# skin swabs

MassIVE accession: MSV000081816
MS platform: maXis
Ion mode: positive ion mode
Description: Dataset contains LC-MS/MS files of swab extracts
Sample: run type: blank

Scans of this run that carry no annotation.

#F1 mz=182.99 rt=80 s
(141.96 1.000)
(159.97 0.621)
(182.99 0.609)
(97.97 0.191)
(113.96 0.114)
(151.97 0.065)
(131.98 0.058)
(143.96 0.058)
(177.97 0.057)
(140.96 0.056)
(155.00 0.056)
(142.96 0.052)
(151.07 0.052)
(139.00 0.047)

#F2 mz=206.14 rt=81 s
(206.14 1.000)
(102.05 0.150)
(128.95 0.136)
(188.14 0.095)
(186.96 0.090)
(163.94 0.086)
(145.94 0.061)
(199.99 0.044)

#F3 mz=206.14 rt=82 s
(206.14 1.000)
(103.07 0.164)
(206.08 0.138)
(124.07 0.134)
(102.05 0.115)
(145.93 0.103)
(179.10 0.103)
(167.43 0.074)
(103.15 0.030)
(160.94 0.027)

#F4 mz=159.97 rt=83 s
(141.96 1.000)
(159.97 0.586)
(128.95 0.411)
(97.97 0.388)
(115.98 0.301)
(138.99 0.294)
(117.93 0.256)
(113.97 0.214)
(123.08 0.191)
(142.96 0.133)

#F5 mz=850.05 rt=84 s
(808.00 1.000)
(850.05 0.492)
(809.00 0.445)
(675.99 0.394)
(299.92 0.219)
(809.99 0.198)
(248.92 0.189)
(460.98 0.174)
(543.94 0.161)
(236.96 0.155)
(563.97 0.146)
(438.87 0.142)
(360.02 0.131)
(441.99 0.123)
(655.99 0.120)
(470.87 0.108)
(480.01 0.103)
(811.53 0.103)
(850.14 0.103)
(248.96 0.099)
(533.93 0.099)
(320.94 0.086)

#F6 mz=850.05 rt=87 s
(808.00 1.000)
(850.06 0.280)
(635.97 0.216)
(808.98 0.214)
(675.98 0.182)
(319.93 0.169)
(451.96 0.147)
(368.97 0.141)
(809.04 0.139)
(677.98 0.133)
(807.20 0.132)
(847.39 0.132)
(169.12 0.113)
(655.97 0.103)
(378.80 0.102)
(541.60 0.102)
(231.11 0.094)
(678.97 0.094)
(368.86 0.090)
(397.91 0.088)
(594.13 0.085)
(775.32 0.083)

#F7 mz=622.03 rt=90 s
(622.03 1.000)
(540.00 0.106)
(413.98 0.036)
(287.94 0.032)
(267.94 0.030)
(558.03 0.029)
(245.94 0.028)
(352.95 0.026)
(265.94 0.021)
(455.99 0.019)
(291.94 0.018)
(391.97 0.018)
(186.96 0.017)
(393.97 0.016)
(415.97 0.015)
(254.92 0.015)
(248.91 0.015)
(228.97 0.015)
(246.94 0.015)
(413.94 0.014)
(476.01 0.014)
(226.93 0.013)

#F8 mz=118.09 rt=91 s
(118.09 1.000)
(117.10 0.164)

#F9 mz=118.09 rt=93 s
(118.09 1.000)
(118.12 0.232)
(118.07 0.217)
(118.04 0.191)
(118.31 0.048)

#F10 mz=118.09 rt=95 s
(118.09 1.000)
(99.96 0.136)

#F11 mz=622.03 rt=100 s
(622.03 1.000)
(540.00 0.118)
(269.94 0.061)
(331.95 0.057)
(353.95 0.034)
(455.99 0.030)
(477.99 0.030)
(289.94 0.030)
(249.93 0.027)
(329.97 0.024)
(622.13 0.024)
(395.96 0.023)
(559.02 0.022)
(411.98 0.022)
(413.97 0.022)
(290.92 0.021)
(228.92 0.021)
(457.98 0.021)
(164.96 0.020)
(621.91 0.020)
(254.92 0.020)
(208.97 0.019)

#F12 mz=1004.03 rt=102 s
(943.99 1.000)
(206.14 0.167)
(140.05 0.146)
(555.73 0.120)
(922.02 0.118)
(944.99 0.114)
(482.74 0.092)
(882.68 0.092)
(270.80 0.082)
(501.82 0.077)
(895.80 0.069)
(946.03 0.067)
(766.83 0.052)

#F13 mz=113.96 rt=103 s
(114.09 1.000)
(113.10 0.356)
(113.05 0.249)
(113.97 0.243)
(112.96 0.240)
(113.07 0.204)
(113.02 0.129)

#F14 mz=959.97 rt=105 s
(959.97 1.000)
(622.02 0.310)
(585.54 0.295)
(574.94 0.222)
(921.98 0.218)
(957.98 0.218)
(718.23 0.188)
(883.60 0.161)
(825.95 0.149)
(490.89 0.100)
(492.78 0.054)

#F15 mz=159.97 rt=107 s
(141.96 1.000)
(97.97 0.463)
(113.10 0.300)
(84.04 0.176)
(98.97 0.173)
(142.96 0.161)
(159.96 0.054)

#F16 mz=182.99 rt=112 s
(141.96 1.000)
(182.99 0.518)
(97.97 0.498)
(159.97 0.374)
(131.97 0.107)
(140.96 0.096)
(155.97 0.096)
(177.98 0.095)
(142.96 0.082)

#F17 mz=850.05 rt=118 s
(808.01 1.000)
(850.04 0.757)
(809.02 0.396)
(675.99 0.155)
(739.97 0.149)
(319.92 0.144)
(790.90 0.136)
(587.99 0.128)
(359.95 0.126)
(557.08 0.126)
(249.90 0.125)
(850.14 0.125)
(319.97 0.105)
(227.93 0.103)
(552.44 0.103)
(431.94 0.098)
(807.81 0.094)
(551.99 0.092)
(478.77 0.088)
(636.00 0.086)
(656.61 0.082)
(728.83 0.082)

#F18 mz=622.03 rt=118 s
(622.03 1.000)
(540.00 0.120)
(393.97 0.073)
(289.94 0.053)
(475.99 0.049)
(228.91 0.043)
(270.93 0.040)
(558.00 0.032)
(331.96 0.030)
(558.03 0.029)
(349.96 0.022)
(274.93 0.022)
(478.99 0.019)
(226.89 0.019)
(267.94 0.019)
(229.92 0.017)
(352.95 0.017)
(266.95 0.017)
(373.97 0.016)
(167.03 0.016)
(269.94 0.016)
(287.95 0.015)

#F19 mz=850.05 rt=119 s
(808.00 1.000)
(850.04 0.258)
(809.01 0.209)
(675.98 0.136)
(850.09 0.094)
(448.80 0.082)
(248.99 0.080)
(552.01 0.080)
(460.97 0.079)
(834.58 0.073)
(248.92 0.070)
(297.95 0.069)
(314.93 0.066)
(807.88 0.062)
(811.74 0.062)
(517.78 0.059)
(746.72 0.056)
(529.87 0.054)
(431.95 0.049)
(655.98 0.048)
(659.97 0.040)

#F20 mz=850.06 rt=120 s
(808.00 1.000)
(850.07 0.239)
(809.13 0.106)
(809.00 0.099)
(228.91 0.094)
(487.99 0.085)
(364.90 0.068)
(319.93 0.067)
(755.56 0.065)
(249.90 0.062)
(543.96 0.061)
(410.99 0.057)
(695.99 0.057)
(303.04 0.056)
(452.95 0.056)
(676.00 0.043)

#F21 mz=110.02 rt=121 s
(98.51 1.000)
(110.02 0.576)
(78.00 0.393)
(90.53 0.342)
(87.01 0.299)
(109.95 0.296)
(108.52 0.293)
(88.51 0.268)
(89.51 0.253)

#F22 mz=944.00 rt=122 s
(943.99 1.000)
(228.12 0.207)
(494.65 0.160)
(850.64 0.149)
(595.07 0.137)
(852.58 0.088)
(430.04 0.081)
(834.80 0.077)
(765.10 0.041)

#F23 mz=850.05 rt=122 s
(808.00 1.000)
(850.04 0.231)
(809.01 0.211)
(675.98 0.159)
(102.05 0.156)
(503.94 0.131)
(635.99 0.129)
(449.98 0.126)
(676.98 0.121)
(489.19 0.107)
(229.12 0.106)
(566.11 0.106)
(319.90 0.093)
(543.96 0.090)
(543.93 0.079)
(667.26 0.077)
(810.00 0.072)
(225.90 0.068)
(432.93 0.066)
(299.93 0.063)
(368.72 0.063)
(426.03 0.060)

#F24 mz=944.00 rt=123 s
(943.99 1.000)
(314.79 0.189)
(684.09 0.158)
(789.48 0.091)
(638.65 0.090)
(735.62 0.090)
(607.59 0.081)
(911.97 0.070)
(733.99 0.068)
(872.59 0.066)
(736.85 0.060)
(206.14 0.045)
(914.16 0.036)
(513.06 0.031)

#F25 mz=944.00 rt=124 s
(944.00 1.000)
(943.85 0.134)
(426.94 0.108)
(582.46 0.103)
(872.50 0.092)
(774.38 0.088)
(622.02 0.081)
(367.77 0.072)
(548.89 0.072)
(738.92 0.042)
(850.82 0.037)
(558.52 0.033)
(889.65 0.031)
(854.43 0.029)

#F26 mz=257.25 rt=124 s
(257.24 1.000)
(257.14 0.231)
(125.13 0.192)
(172.01 0.186)
(215.00 0.141)
(239.24 0.141)
(230.26 0.051)

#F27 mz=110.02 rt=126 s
(110.02 1.000)
(89.51 0.665)
(98.51 0.544)
(98.02 0.415)
(87.01 0.255)
(90.53 0.212)
(81.94 0.192)
(90.01 0.158)
(90.94 0.063)
(97.51 0.050)

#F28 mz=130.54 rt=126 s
(130.16 1.000)
(130.53 0.328)
(110.52 0.272)
(89.51 0.176)
(93.86 0.048)

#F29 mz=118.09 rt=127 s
(118.09 1.000)
(118.13 0.228)
(118.15 0.089)

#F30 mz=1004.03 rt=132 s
(943.98 1.000)
(489.84 0.244)
(944.97 0.196)
(625.69 0.142)
(779.65 0.138)
(827.78 0.117)
(800.54 0.113)
(615.05 0.083)
(946.01 0.079)
(943.81 0.068)
(485.89 0.043)
(906.58 0.043)
(277.71 0.041)
(390.15 0.041)

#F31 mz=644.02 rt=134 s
(644.01 1.000)
(449.05 0.207)
(189.00 0.157)
(292.10 0.155)
(550.88 0.128)
(483.69 0.122)
(510.20 0.117)
(521.70 0.111)
(333.70 0.052)
(503.65 0.052)

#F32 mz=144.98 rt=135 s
(144.98 1.000)
(131.96 0.233)
(121.97 0.209)
(103.96 0.186)
(125.99 0.064)
(145.06 0.047)
(77.66 0.038)

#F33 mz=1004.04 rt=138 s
(943.99 1.000)
(945.99 0.217)
(873.22 0.182)
(397.89 0.178)
(547.96 0.142)
(960.27 0.135)
(560.79 0.132)
(528.90 0.096)
(778.46 0.075)

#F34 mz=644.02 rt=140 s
(644.01 1.000)
(161.10 0.405)
(169.10 0.357)
(167.11 0.354)
(507.33 0.334)
(81.07 0.278)
(221.12 0.275)
(131.09 0.272)
(109.07 0.263)
(449.86 0.261)
(271.15 0.255)
(282.16 0.249)
(190.13 0.238)
(449.26 0.229)
(633.40 0.229)
(107.05 0.224)
(453.29 0.218)
(355.24 0.207)
(235.16 0.204)
(229.17 0.195)
(121.10 0.187)
(450.80 0.184)

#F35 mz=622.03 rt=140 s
(622.03 1.000)
(540.01 0.106)
(558.01 0.062)
(331.94 0.060)
(475.99 0.057)
(269.94 0.055)
(477.99 0.041)
(317.69 0.040)
(455.98 0.039)
(332.93 0.036)
(271.93 0.036)
(393.96 0.034)
(466.32 0.029)
(352.94 0.028)
(415.96 0.028)
(245.94 0.028)
(247.93 0.026)
(288.94 0.025)
(413.96 0.025)
(142.10 0.024)
(227.89 0.023)
(395.98 0.023)

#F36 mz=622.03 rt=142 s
(622.03 1.000)
(540.01 0.103)
(455.98 0.042)
(478.00 0.036)
(309.95 0.036)
(274.94 0.035)
(393.97 0.030)
(229.92 0.030)
(373.96 0.027)
(265.95 0.021)
(475.98 0.021)
(184.97 0.019)
(558.02 0.018)
(331.95 0.018)
(353.95 0.017)
(329.95 0.017)
(290.92 0.016)
(414.97 0.016)
(193.13 0.015)
(351.96 0.015)
(160.14 0.015)
(267.95 0.015)

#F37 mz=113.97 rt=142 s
(114.09 1.000)
(113.96 0.918)
(85.07 0.263)

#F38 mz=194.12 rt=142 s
(194.12 1.000)
(169.99 0.218)
(136.99 0.048)
(119.80 0.045)

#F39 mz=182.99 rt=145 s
(141.96 1.000)
(159.97 0.674)
(182.99 0.604)
(113.97 0.385)
(97.97 0.254)
(182.96 0.168)
(142.96 0.160)
(131.97 0.117)
(139.00 0.061)
(161.12 0.059)

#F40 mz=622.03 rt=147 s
(622.03 1.000)
(540.00 0.106)
(477.99 0.081)
(331.96 0.054)
(274.94 0.046)
(227.93 0.043)
(476.01 0.033)
(413.96 0.033)
(232.93 0.031)
(248.91 0.029)
(267.94 0.029)
(269.94 0.028)
(289.95 0.027)
(455.98 0.027)
(229.92 0.026)
(336.95 0.024)
(287.94 0.023)
(520.00 0.023)
(495.99 0.020)
(215.55 0.020)
(290.97 0.020)
(351.96 0.019)

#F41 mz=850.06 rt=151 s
(807.99 1.000)
(850.04 0.467)
(809.04 0.333)
(675.97 0.225)
(319.95 0.180)
(485.97 0.169)
(563.96 0.160)
(315.88 0.151)
(801.64 0.128)
(665.81 0.125)
(706.79 0.119)
(583.98 0.111)
(411.96 0.109)
(786.01 0.109)
(695.97 0.107)
(850.12 0.107)
(500.93 0.098)
(572.70 0.096)
(359.94 0.091)
(413.13 0.086)
(532.67 0.086)
(812.73 0.078)

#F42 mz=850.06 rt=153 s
(808.00 1.000)
(809.01 0.371)
(807.92 0.343)
(432.92 0.278)
(810.01 0.278)
(850.09 0.247)
(520.86 0.232)
(850.04 0.214)
(675.96 0.206)
(235.95 0.186)
(487.70 0.186)
(808.94 0.186)
(229.17 0.183)
(197.97 0.173)
(245.95 0.170)
(503.95 0.155)
(317.95 0.137)
(229.12 0.131)
(655.85 0.129)
(552.05 0.124)
(563.98 0.119)
(378.82 0.113)

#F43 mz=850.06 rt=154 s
(808.01 1.000)
(850.06 0.310)
(809.01 0.216)
(451.96 0.171)
(228.12 0.163)
(319.94 0.149)
(374.76 0.140)
(563.97 0.131)
(357.96 0.111)
(582.70 0.103)
(383.25 0.100)
(431.96 0.097)
(741.60 0.093)
(655.98 0.091)
(808.91 0.090)
(129.05 0.080)
(790.01 0.080)
(676.97 0.079)
(443.04 0.077)
(450.94 0.073)
(249.93 0.066)
(750.64 0.063)

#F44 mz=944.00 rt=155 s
(943.99 1.000)
(578.70 0.182)
(372.75 0.158)
(328.73 0.155)
(622.04 0.142)
(922.00 0.140)
(879.96 0.118)
(403.97 0.103)
(651.62 0.092)
(764.98 0.087)
(281.13 0.055)
(212.94 0.047)

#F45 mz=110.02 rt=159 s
(98.51 1.000)
(89.51 0.342)
(110.02 0.184)
(90.01 0.168)
(96.06 0.061)

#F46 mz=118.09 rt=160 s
(118.09 1.000)
(108.91 0.045)

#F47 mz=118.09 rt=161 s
(118.09 1.000)
(98.52 0.210)

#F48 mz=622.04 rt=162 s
(622.01 1.000)
(621.87 0.178)
(621.91 0.120)
(540.00 0.073)
(393.97 0.071)
(248.91 0.059)
(331.95 0.050)
(290.92 0.045)
(477.98 0.044)
(243.94 0.039)
(391.97 0.037)
(395.96 0.037)
(455.98 0.034)
(352.95 0.034)
(267.94 0.031)
(457.98 0.030)
(475.98 0.027)
(238.81 0.027)
(289.93 0.027)
(268.98 0.026)
(247.93 0.026)
(415.97 0.025)

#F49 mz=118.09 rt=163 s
(118.09 1.000)
(113.97 0.172)
(118.17 0.051)
(118.49 0.049)

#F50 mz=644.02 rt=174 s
(644.00 1.000)
(133.07 0.290)
(592.40 0.271)
(371.17 0.198)
(263.16 0.196)
(527.77 0.196)
(568.84 0.182)
(575.11 0.177)
(367.91 0.164)
(644.06 0.164)
(531.75 0.156)
(237.13 0.147)
(294.20 0.145)
(370.20 0.145)
(601.39 0.145)
(496.85 0.131)
(500.71 0.118)
(618.01 0.091)
(522.89 0.078)
(387.49 0.072)
(214.17 0.048)
(492.21 0.048)

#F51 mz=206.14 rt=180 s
(206.14 1.000)
(76.08 0.113)
(188.12 0.093)
(102.05 0.071)
(170.12 0.046)
(186.96 0.023)

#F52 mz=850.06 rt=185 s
(807.98 1.000)
(850.05 0.590)
(808.99 0.521)
(675.98 0.479)
(299.92 0.329)
(255.09 0.249)
(395.14 0.245)
(474.93 0.231)
(607.98 0.228)
(361.99 0.201)
(834.20 0.189)
(391.93 0.183)
(418.99 0.171)
(794.43 0.156)
(583.95 0.150)
(748.77 0.141)
(444.12 0.135)
(656.98 0.132)
(471.96 0.126)
(849.80 0.126)
(700.66 0.117)
(411.93 0.111)

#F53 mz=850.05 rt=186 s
(808.01 1.000)
(850.05 0.210)
(675.97 0.131)
(809.01 0.120)
(183.96 0.116)
(365.75 0.106)
(695.98 0.091)
(319.94 0.088)
(317.94 0.084)
(467.93 0.079)
(523.95 0.076)
(532.61 0.076)
(584.97 0.076)
(593.98 0.075)
(476.64 0.074)
(809.99 0.068)
(648.70 0.065)
(676.97 0.064)
(228.11 0.062)
(365.81 0.062)
(808.86 0.060)
(322.96 0.054)

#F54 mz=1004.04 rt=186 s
(943.99 1.000)
(944.98 0.411)
(394.74 0.219)
(944.07 0.177)
(945.10 0.153)
(553.81 0.130)
(173.08 0.123)
(560.19 0.123)
(756.65 0.123)
(948.21 0.123)
(675.88 0.108)
(957.98 0.106)
(957.54 0.054)
(118.54 0.044)
(533.77 0.044)
(795.29 0.044)

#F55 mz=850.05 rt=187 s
(808.01 1.000)
(850.05 0.572)
(809.01 0.482)
(339.96 0.236)
(167.09 0.234)
(676.00 0.217)
(237.93 0.192)
(319.93 0.175)
(366.21 0.175)
(388.98 0.170)
(552.02 0.168)
(466.98 0.165)
(360.88 0.163)
(810.07 0.161)
(236.97 0.158)
(247.94 0.158)
(675.95 0.148)
(574.71 0.146)
(808.10 0.144)
(543.98 0.131)
(228.12 0.129)
(808.97 0.129)

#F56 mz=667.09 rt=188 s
(622.03 1.000)
(623.04 0.184)
(540.00 0.106)
(457.99 0.050)
(558.02 0.046)
(413.95 0.043)
(455.99 0.042)
(395.94 0.040)

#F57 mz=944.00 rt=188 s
(943.99 1.000)
(944.07 0.270)
(703.76 0.248)
(866.72 0.215)
(867.61 0.184)
(328.84 0.181)
(595.66 0.178)
(228.13 0.172)
(498.18 0.169)
(566.11 0.169)
(695.59 0.169)
(453.93 0.150)
(737.65 0.141)
(696.55 0.117)
(658.65 0.114)
(736.41 0.110)
(600.55 0.089)
(732.78 0.086)
(337.88 0.055)
(358.74 0.055)
(380.90 0.034)
(864.90 0.034)

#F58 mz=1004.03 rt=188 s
(944.00 1.000)
(458.73 0.216)
(945.27 0.188)
(945.02 0.173)
(798.86 0.143)
(982.23 0.135)
(426.67 0.128)
(834.57 0.128)
(931.15 0.117)
(922.00 0.111)
(985.03 0.109)
(622.05 0.107)
(818.75 0.107)
(578.56 0.100)
(934.75 0.096)
(648.81 0.079)
(267.96 0.066)

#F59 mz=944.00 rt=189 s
(943.99 1.000)
(681.48 0.130)
(801.78 0.128)
(617.62 0.105)
(590.21 0.102)
(830.65 0.097)
(451.62 0.092)
(559.75 0.089)
(882.52 0.076)
(757.66 0.073)
(298.82 0.066)
(738.47 0.066)
(690.05 0.064)
(516.98 0.060)
(661.99 0.056)
(819.49 0.056)
(828.94 0.047)
(883.80 0.047)
(521.77 0.046)
(888.81 0.040)
(259.01 0.026)
(668.22 0.026)

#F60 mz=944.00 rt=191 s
(943.97 1.000)
(944.02 0.762)
(83.03 0.212)
(165.06 0.134)
(425.89 0.125)
(869.76 0.105)
(770.65 0.094)
(474.63 0.088)
(561.62 0.086)
(443.70 0.085)
(639.82 0.085)
(943.90 0.080)
(441.17 0.078)
(944.17 0.070)
(600.76 0.064)
(728.43 0.059)
(768.39 0.057)
(324.74 0.056)
(524.65 0.054)
(823.84 0.054)
(573.68 0.051)
(815.29 0.046)
